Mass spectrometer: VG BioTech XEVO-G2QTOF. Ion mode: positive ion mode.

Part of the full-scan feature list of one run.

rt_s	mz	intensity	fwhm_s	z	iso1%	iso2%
356	475.177	3.7e1	8	-	-	-
356	609.148	1.2e2	3	-	-	-
358	484.212	2.0e2	2	-	-	-
361	509.185	2.6e2	4	-	-	-
362	491.166	2.4e2	3	-	-	-
363	491.180	7.6e1	1	-	-	-
380	509.196	1.8e2	3	-	-	-
380	509.182	3.0e2	2	-	-	-
396	145.064	6.2e1	4	-	-	-
396	493.177	4.0e2	2	-	-	-
396	187.077	6.9e1	3	-	-	-
397	494.188	1.9e2	3	-	-	-
397	143.092	4.3e1	2	-	-	-
435	343.293	1.3e2	1	-	-	-
447	121.026	7.2e1	2	-	-	-
461	171.078	6.5e1	1	-	-	-
461	457.152	2.5e1	4	-	-	-
462	511.197	1.2e3	4	1	45	-
462	493.186	8.9e2	4	1	30	-
464	383.152	2.0e1	3	-	-	-
464	475.180	1.5e2	4	-	-	-
464	451.180	8.4e1	4	-	-	-
464	475.160	6.2e1	3	-	-	-
466	511.205	1.2e2	1	-	-	-
653	95.087	4.2e1	4	-	-	-
655	95.084	7.2e1	3	-	-	-
684	609.306	7.8e1	1	-	-	-
697	149.932	1.5e2	4	-	-	-
703	147.930	1.9e2	6	-	-	-
708	108.902	1.0e2	4	-	-	-
711	83.086	7.1e1	3	-	-	-
712	339.337	1.5e2	3	-	-	-
712	338.342	9.7e2	2	-	-	-
712	321.315	1.6e2	3	-	-	-
712	135.119	5.7e1	1	-	-	-
713	338.336	5.8e2	3	-	-	-
724	149.931	1.9e2	7	-	-	-
729	147.929	1.6e2	5	-	-	-
735	149.932	1.4e2	4	-	-	-
735	108.904	7.6e1	9	-	-	-
736	147.930	1.4e2	2	-	-	-
738	147.933	1.3e2	5	-	-	-
744	108.906	3.9e1	8	-	-	-
744	149.932	9.5e1	2	-	-	-
752	147.932	1.1e2	8	-	-	-
787	97.970	5.7e1	6	-	-	-
801	97.970	4.4e1	5	-	-	-
814	97.967	4.1e1	6	-	-	-
